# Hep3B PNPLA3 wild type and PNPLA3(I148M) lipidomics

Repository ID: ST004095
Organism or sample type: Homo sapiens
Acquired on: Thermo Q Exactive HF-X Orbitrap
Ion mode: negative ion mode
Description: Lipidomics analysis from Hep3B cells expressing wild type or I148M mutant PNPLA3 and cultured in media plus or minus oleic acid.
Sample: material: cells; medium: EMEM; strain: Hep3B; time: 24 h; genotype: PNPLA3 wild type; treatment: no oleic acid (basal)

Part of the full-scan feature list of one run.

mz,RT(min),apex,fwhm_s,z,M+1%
832.1536,14.49,6.8e4,13,-,-
280.9829,14.49,6.7e4,104,-,-
825.6438,14.49,6.5e4,12,-,-
926.5242,14.49,6.2e4,7,-,-
802.5161,14.49,6.1e4,7,-,-
1513.0976,14.49,5.7e4,5,-,-
242.1758,14.49,5.6e4,20,-,-
1643.2686,14.49,5.0e4,16,1,138
802.6325,14.49,4.8e4,6,-,-
916.5685,14.50,8.6e4,13,-,-
1600.1486,14.50,7.4e4,8,-,-
344.9790,14.50,7.4e4,32,-,-
803.5951,14.50,5.9e4,10,-,-
208.1519,14.50,5.7e4,18,-,-
947.5895,14.50,5.3e4,19,-,-
1559.1804,14.50,5.1e4,15,-,-
917.6143,14.52,2.5e5,8,1,50
815.6043,14.52,2.1e5,41,-,-
454.4347,14.52,9.6e4,36,-,-
1449.8437,14.52,9.5e4,8,1,81
819.5951,14.52,9.3e4,20,-,-
849.5983,14.52,8.1e4,24,-,-
833.0423,14.52,7.1e4,17,-,-
824.5838,14.52,7.0e4,17,-,-
302.8321,14.52,5.3e4,8,-,-
208.1571,14.52,5.3e4,20,-,-
297.1621,14.52,5.2e4,30,-,-
832.5153,14.53,1.6e5,22,-,-
832.7008,14.53,1.5e5,20,-,-
888.5743,14.53,1.4e5,9,1,56
870.6221,14.53,8.9e4,53,-,-
803.5836,14.53,8.5e4,10,-,-
1335.8535,14.53,6.7e4,11,-,-
694.5996,14.53,6.5e4,5,-,-
970.5881,14.53,6.1e4,15,-,-
834.5370,14.53,5.5e4,11,-,-
1016.5052,14.53,5.1e4,14,-,-
1261.8152,14.53,5.1e4,5,-,-
212.9644,14.53,3.8e4,35,-,-
1620.2153,14.55,1.1e5,16,1,94
214.4289,14.55,1.0e5,7,-,-
1010.5543,14.55,6.3e4,21,-,-
583.5299,14.55,5.9e4,12,-,-
650.5172,14.55,5.8e4,5,-,-
1050.6761,14.55,5.0e4,5,-,-
791.5645,14.55,4.7e4,10,-,-
962.5659,14.56,1.8e5,20,1,54
836.6190,14.56,1.4e5,19,-,-
832.5332,14.56,1.2e5,14,-,-
946.5872,14.56,9.3e4,16,-,-
1104.5562,14.56,7.0e4,12,1,48
1262.7562,14.56,6.4e4,3,-,-
1148.7677,14.56,5.0e4,6,-,-
667.5138,14.56,3.9e4,62,-,-
1036.5693,14.58,1.4e5,18,1,48
832.6819,14.58,9.7e4,20,-,-
1098.5389,14.58,6.0e4,27,1,58
864.6139,14.58,4.0e4,13,-,-
1030.5530,14.59,8.6e4,22,1,63
943.5708,14.59,4.6e4,13,-,-
359.0708,14.59,4.2e4,32,-,-
968.5824,14.61,2.8e5,28,1,66
846.6008,14.61,2.1e5,7,1,60
733.5595,14.61,4.8e4,10,-,-
688.5890,14.62,1.6e5,7,1,70
242.9945,14.62,5.2e4,5,-,-
845.6058,14.62,4.6e4,18,-,-
599.5291,14.62,4.0e4,14,-,-
756.5776,14.64,1.2e5,7,1,49
299.2592,14.64,4.0e4,7,-,-
1452.8934,14.65,1.9e5,8,1,83
673.4817,14.65,1.3e5,214,-,-
611.5637,14.65,1.1e5,20,-,-
732.5557,14.65,1.0e5,8,-,-
811.5345,14.67,4.5e4,21,-,-
764.5599,14.68,1.3e5,7,1,62
214.4257,14.68,8.2e4,13,-,-
966.6231,14.68,6.2e4,12,-,-
776.6025,14.68,5.5e4,6,-,-
924.5277,14.68,5.5e4,7,-,-
645.4488,14.68,5.1e4,32,-,-
1075.8840,14.68,4.7e4,18,-,-
836.5430,14.68,3.8e4,21,-,-
777.6342,14.70,1.8e5,44,1,56
1164.7621,14.70,1.7e5,6,1,74
780.6373,14.70,7.9e4,6,1,40
777.5494,14.70,7.6e4,41,-,-
855.5910,14.70,4.4e4,18,-,-
1390.3143,14.70,4.1e4,9,-,-
835.5334,14.70,4.0e4,4,-,-
862.5584,14.71,3.1e5,8,1,59
894.6290,14.71,1.7e5,6,1,49
893.6096,14.71,1.1e5,12,-,-
930.5456,14.71,8.1e4,8,1,71
737.5785,14.71,8.1e4,11,-,-
650.5731,14.71,6.3e4,5,-,-
1033.6071,14.71,5.2e4,13,-,-
750.5285,14.71,5.1e4,55,-,-
626.5470,14.71,4.1e4,8,-,-
900.6449,14.71,3.6e4,10,-,-
799.6098,14.73,1.2e5,86,-,-
668.5843,14.73,5.9e4,6,-,-
1309.8362,14.73,5.5e4,14,1,81
629.4432,14.73,5.3e4,8,-,-
786.5291,14.73,3.9e4,14,-,-
897.6320,14.74,3.3e5,16,1,50
959.6026,14.74,6.6e4,9,1,42
1397.8507,14.74,6.5e4,5,1,88
1508.9200,14.74,5.9e4,7,1,117
943.6263,14.74,4.7e4,7,-,-
1322.3289,14.74,4.4e4,7,1,102
685.5054,14.74,4.3e4,32,-,-
769.6217,14.75,1.8e5,16,1,46
1423.8273,14.75,1.1e5,8,1,84
811.5819,14.75,9.4e4,43,-,-
1168.7568,14.77,7.0e4,6,-,-
1317.8015,14.77,4.5e4,6,-,-
1391.3152,14.77,4.3e4,6,-,-
882.6235,14.79,2.8e5,20,1,57
1032.7211,14.79,1.7e5,9,1,56
842.5917,14.80,3.2e5,18,1,68
965.6195,14.80,9.2e4,20,-,-
829.6043,14.80,8.7e4,12,-,-
834.5292,14.80,5.5e4,112,-,-
1135.7199,14.80,3.9e4,23,1,94
692.5451,14.82,2.1e5,9,1,46
624.5574,14.82,2.0e5,8,1,47
884.6366,14.82,1.5e5,26,-,-
1305.8406,14.82,1.2e5,6,1,58
612.5578,14.82,9.5e4,7,1,53
680.5454,14.82,8.7e4,7,1,45
275.0763,14.82,4.3e4,27,-,-
876.6251,14.83,1.1e5,7,1,43
899.6389,14.83,5.7e4,16,-,-
1281.8404,14.86,7.0e4,5,1,54
214.4237,14.86,5.3e4,15,-,-
803.5891,14.89,2.8e5,6,-,-
219.8782,14.89,8.3e4,28,-,-
871.5760,14.89,4.9e4,5,-,-
750.5861,14.89,4.1e4,10,-,-
1002.7107,14.90,7.3e4,6,1,40
221.8784,14.90,5.6e4,25,-,-
230.9313,14.90,4.2e4,33,-,-
1219.8047,14.90,4.2e4,8,1,75
839.6174,14.92,4.1e4,28,-,-
1246.7647,14.93,2.7e5,6,1,82
676.5886,14.93,2.0e5,6,1,45
820.6100,14.93,1.4e5,18,1,53
1132.7719,14.93,1.4e5,6,1,70
744.5820,14.93,1.1e5,4,-,-
1314.7516,14.93,8.9e4,6,1,55
1168.7517,14.93,8.7e4,8,1,58
218.8775,14.93,4.5e4,27,-,-
224.8799,14.95,5.4e4,28,-,-
1382.7379,14.95,3.9e4,4,-,-
1095.8529,14.96,2.0e5,42,-,-
222.8778,14.96,1.3e5,27,-,-
875.6864,14.96,4.9e4,16,1,67
300.0964,14.98,1.3e5,28,-,-
1038.6776,14.98,6.3e4,8,1,57
805.6431,14.99,1.7e5,17,-,-
839.5625,14.99,5.7e4,22,-,-
314.1121,14.99,4.2e4,29,-,-
840.6576,15.01,3.0e5,7,1,51
892.6072,15.01,1.8e5,11,1,51
216.8792,15.01,7.8e4,17,-,-
906.5457,15.01,4.0e4,19,1,63
774.5877,15.01,3.9e4,6,1,63
782.5709,15.01,3.6e4,10,1,61
796.5871,15.03,2.9e5,7,-,-
872.6836,15.03,2.1e5,6,1,51
859.5865,15.03,9.2e4,15,-,-
220.8771,15.03,8.3e4,27,-,-
940.6714,15.03,3.7e4,6,-,-
1162.7385,15.04,8.2e4,13,1,46
806.6457,15.04,7.5e4,17,-,-
1550.8896,15.04,5.1e4,6,1,89
867.6338,15.04,3.8e4,28,-,-
870.5643,15.07,5.4e4,10,1,56
725.5004,15.09,7.3e4,6,-,-
1449.8439,15.09,7.1e4,7,1,88
783.6378,15.09,6.1e4,16,1,57
979.6348,15.09,5.0e4,16,-,-
1161.7351,15.10,1.1e5,13,-,-
1194.7735,15.12,1.8e5,6,1,66
911.6482,15.12,1.7e5,16,1,48
1347.8122,15.12,1.6e5,6,1,72
650.5729,15.12,1.2e5,5,1,31
300.9749,15.12,5.3e4,19,-,-
1415.7985,15.12,4.8e4,5,1,81
579.5722,15.12,3.8e4,13,-,-
657.5123,15.13,1.8e5,6,1,36
473.2824,15.13,1.1e5,13,1,44
784.5863,15.13,9.8e4,14,1,50
397.3685,15.13,8.7e4,12,1,28
277.1445,15.13,8.4e4,9,-,-
411.3843,15.13,8.2e4,11,-,-
656.5138,15.13,7.9e4,8,-,-
297.2433,15.13,7.3e4,10,-,-
249.0346,15.13,7.2e4,5,-,-
239.0922,15.13,6.3e4,15,-,-
271.2280,15.13,6.3e4,9,-,-
528.4697,15.13,5.9e4,13,-,-
204.9700,15.13,5.6e4,11,-,-
684.5315,15.13,5.5e4,11,-,-
682.5982,15.13,5.3e4,5,-,-
283.2643,15.13,5.2e4,6,-,-
283.1916,15.13,5.0e4,12,-,-
269.2123,15.13,4.8e4,13,-,-
539.5046,15.13,4.7e4,15,-,-
541.4827,15.13,4.6e4,11,-,-
257.1759,15.13,4.1e4,16,-,-
215.1285,15.13,3.9e4,17,-,-
309.1710,15.13,3.8e4,12,-,-
220.1465,15.13,3.7e4,11,-,-
229.9055,15.13,3.7e4,44,-,-
229.1442,15.13,3.7e4,25,-,-
316.9477,15.15,2.5e5,12,-,-
495.4783,15.15,2.4e5,11,1,41
378.9182,15.15,2.0e5,9,-,-
446.9056,15.15,1.4e5,11,-,-
368.9614,15.15,1.2e5,14,-,-
236.1051,15.15,1.1e5,11,-,-
1288.7360,15.15,9.6e4,7,1,53
514.8930,15.15,8.5e4,13,-,-
582.8806,15.15,8.2e4,10,-,-
249.0322,15.15,7.8e4,5,-,-
221.1544,15.15,7.8e4,11,-,-
362.9412,15.15,7.4e4,10,-,-
313.2384,15.15,5.7e4,15,-,-
588.8977,15.15,5.3e4,10,-,-
682.5303,15.15,4.8e4,8,-,-
255.2328,15.15,4.8e4,8,-,-
285.2070,15.15,4.6e4,11,-,-
630.4955,15.15,4.5e4,5,1,53
336.9416,15.15,4.4e4,7,-,-
267.0099,15.15,4.4e4,12,-,-
383.3531,15.15,4.0e4,10,-,-
508.8761,15.15,3.7e4,11,-,-
536.8841,15.15,3.6e4,12,-,-
453.4313,15.16,2.8e5,12,-,-
1220.7492,15.16,2.8e5,7,1,72
232.9863,15.16,2.5e5,39,-,-
439.4155,15.16,1.9e5,11,1,27
1106.7557,15.16,1.1e5,7,1,63
511.4732,15.16,8.6e4,13,-,-
299.2591,15.16,7.5e4,9,-,-
288.9364,15.16,7.1e4,94,-,-
1236.0198,15.16,4.8e4,4,-,-
274.9767,15.16,4.8e4,16,-,-
210.8836,15.16,4.7e4,12,-,-
400.9090,15.16,4.6e4,8,-,-
250.1086,15.16,4.5e4,10,-,-
329.2332,15.16,4.4e4,14,-,-
243.1600,15.16,4.2e4,15,-,-
426.4035,15.16,4.2e4,11,-,-
552.5442,15.16,3.7e4,9,-,-
665.5363,15.18,2.8e5,6,1,49
520.9100,15.18,1.9e5,11,-,-
481.3323,15.18,1.8e5,11,1,42
527.4667,15.18,1.6e5,13,-,-
395.3893,15.18,1.6e5,5,1,27
683.5282,15.18,1.6e5,8,-,-
499.4353,15.18,1.3e5,13,1,36
452.9226,15.18,1.2e5,9,-,-
304.9139,15.18,1.1e5,127,-,-
555.4984,15.18,9.8e4,13,1,45
1142.7343,15.18,5.7e4,7,1,70
485.4197,15.18,5.2e4,11,-,-
513.4511,15.18,5.0e4,15,-,-
629.4916,15.18,4.9e4,7,-,-
404.9291,15.18,4.8e4,6,-,-
538.5286,15.18,4.6e4,12,-,-
440.8889,15.18,4.5e4,9,-,-
372.9013,15.18,4.5e4,12,-,-
732.5550,15.18,3.8e4,7,-,-
471.4038,15.18,3.8e4,8,-,-
1289.8452,15.19,6.8e4,6,1,52
551.5408,15.19,6.2e4,12,-,-
583.5300,15.19,5.8e4,13,-,-
409.3113,15.19,4.8e4,5,-,-
846.6689,15.21,1.1e5,8,1,45
751.5161,15.21,4.1e4,16,-,-
247.8196,15.21,3.8e4,12,-,-
556.8808,15.21,3.6e4,11,-,-
228.9054,15.22,3.0e5,45,-,-
754.5762,15.22,4.6e4,13,-,-
814.6424,15.24,2.4e5,8,1,60
906.6347,15.24,8.2e4,7,1,47
709.5440,15.24,5.9e4,7,1,40
244.9004,15.24,4.2e4,46,-,-
702.5460,15.24,3.7e4,8,-,-
1016.7259,15.27,2.0e5,6,1,54
864.5742,15.27,6.2e4,9,1,47
894.6219,15.27,4.4e4,14,1,70
733.5440,15.27,3.9e4,5,-,-
758.5706,15.29,2.6e5,17,1,49
728.5606,15.30,2.8e5,9,1,37
1068.6871,15.30,1.2e5,7,1,63
1187.7508,15.30,1.2e5,14,1,86
835.6075,15.30,1.0e5,8,1,27
596.5627,15.30,9.7e4,7,1,36
801.5319,15.30,3.7e4,5,-,-
824.6625,15.32,1.1e5,7,1,38
768.5968,15.32,9.0e4,6,-,-
664.5505,15.32,6.4e4,7,1,48
700.6099,15.32,6.0e4,6,1,42
1032.7209,15.33,1.8e5,6,1,57
869.6770,15.33,1.0e5,22,-,-
938.6555,15.33,1.0e5,7,1,70
348.9539,15.35,4.9e4,32,-,-
934.6553,15.35,4.0e4,19,-,-
820.5849,15.37,2.9e5,8,1,51
847.6263,15.37,1.2e5,29,-,-
694.5608,15.37,4.7e4,6,-,-
953.6201,15.37,4.2e4,20,1,49
1534.8963,15.38,7.8e4,8,1,80
875.6862,15.38,4.9e4,17,-,-
212.9104,15.40,1.8e5,52,-,-
757.6219,15.40,3.7e4,22,1,64
1044.8558,15.40,3.6e4,24,-,-
904.6074,15.41,3.7e4,11,-,-
716.6165,15.41,3.7e4,27,-,-
885.6347,15.43,1.1e5,23,1,50
839.6187,15.43,5.3e4,32,-,-
1255.7714,15.44,5.7e4,7,1,62
1628.9623,15.44,4.7e4,9,1,95
1279.8255,15.44,3.8e4,7,1,72
846.6236,15.46,2.5e5,26,-,-
819.6511,15.46,1.4e5,20,-,-
860.5900,15.46,9.3e4,31,1,60
872.6375,15.46,6.7e4,21,-,-
816.6125,15.46,6.6e4,32,-,-
1314.7516,15.46,4.0e4,5,-,-
1095.8531,15.47,2.2e5,18,1,72
1246.7660,15.47,1.5e5,6,1,62
846.5639,15.47,1.4e5,7,1,45
1132.7730,15.47,5.9e4,6,1,87
854.6725,15.47,4.9e4,6,-,-
1058.6975,15.47,4.7e4,6,1,52
1168.7506,15.47,4.5e4,4,1,59
1076.8878,15.47,3.8e4,18,-,-
914.5503,15.47,3.7e4,9,1,82
808.5865,15.49,2.9e5,7,1,51
1331.8172,15.49,2.2e5,7,1,79
677.5447,15.49,2.1e5,71,1,45
868.6056,15.49,2.0e5,14,1,56
762.6008,15.49,1.9e5,73,-,-
618.5831,15.49,1.0e5,6,1,41
908.6426,15.49,1.0e5,7,1,54
219.8782,15.49,1.0e5,34,-,-
910.6542,15.49,8.1e4,17,-,-
1399.8029,15.49,5.3e4,6,1,89
944.7050,15.49,4.5e4,7,-,-
1369.8565,15.50,2.6e5,8,1,76
840.6578,15.50,2.6e5,6,1,50
681.5794,15.50,1.3e5,7,1,32
654.5601,15.50,1.2e5,7,-,-
820.6076,15.50,9.1e4,13,-,-
214.4275,15.50,5.5e4,6,-,-
1182.7802,15.50,4.8e4,12,-,-
678.6037,15.52,1.4e5,6,1,43
848.6267,15.52,4.9e4,26,1,38
1437.8432,15.52,4.6e4,9,1,83
622.5780,15.54,2.1e5,7,1,48
690.5659,15.54,1.9e5,7,1,43
730.5761,15.54,7.6e4,12,1,41
958.6281,15.54,4.6e4,6,1,62
227.9815,15.54,3.8e4,34,-,-
743.6343,15.55,3.7e4,24,-,-
912.6499,15.57,7.3e4,17,-,-
1401.8829,15.57,4.4e4,5,1,64
628.5441,15.58,2.3e5,7,1,45
655.5632,15.58,2.0e5,8,1,40
592.5671,15.58,1.2e5,6,1,32
752.5511,15.58,9.1e4,7,1,44
823.6083,15.60,3.9e4,15,-,-
790.5970,15.60,3.8e4,17,-,-
1183.7792,15.60,3.7e4,8,-,-
647.4659,15.62,1.0e5,214,-,-
845.6676,15.63,2.5e5,16,1,30
1192.7938,15.63,7.5e4,6,1,89
979.6346,15.64,4.9e4,11,-,-
872.6169,15.66,1.9e5,8,1,58
1154.7764,15.66,1.1e5,7,1,68
783.6116,15.66,1.0e5,11,-,-
703.5901,15.66,7.4e4,12,1,57
275.0763,15.66,6.0e4,12,-,-
1084.7128,15.66,5.5e4,7,1,105
769.6237,15.67,1.4e5,6,-,-
776.6408,15.67,9.2e4,5,-,-
1163.7511,15.67,7.5e4,13,-,-
866.6294,15.67,7.1e4,18,-,-
827.5985,15.67,6.9e4,8,1,64
828.6571,15.67,4.2e4,5,-,-
245.9834,15.67,3.6e4,14,-,-
764.6028,15.69,1.6e5,9,1,54
326.1873,15.69,5.3e4,21,-,-
681.6128,15.69,4.1e4,36,-,-
685.5880,15.69,4.0e4,5,-,-
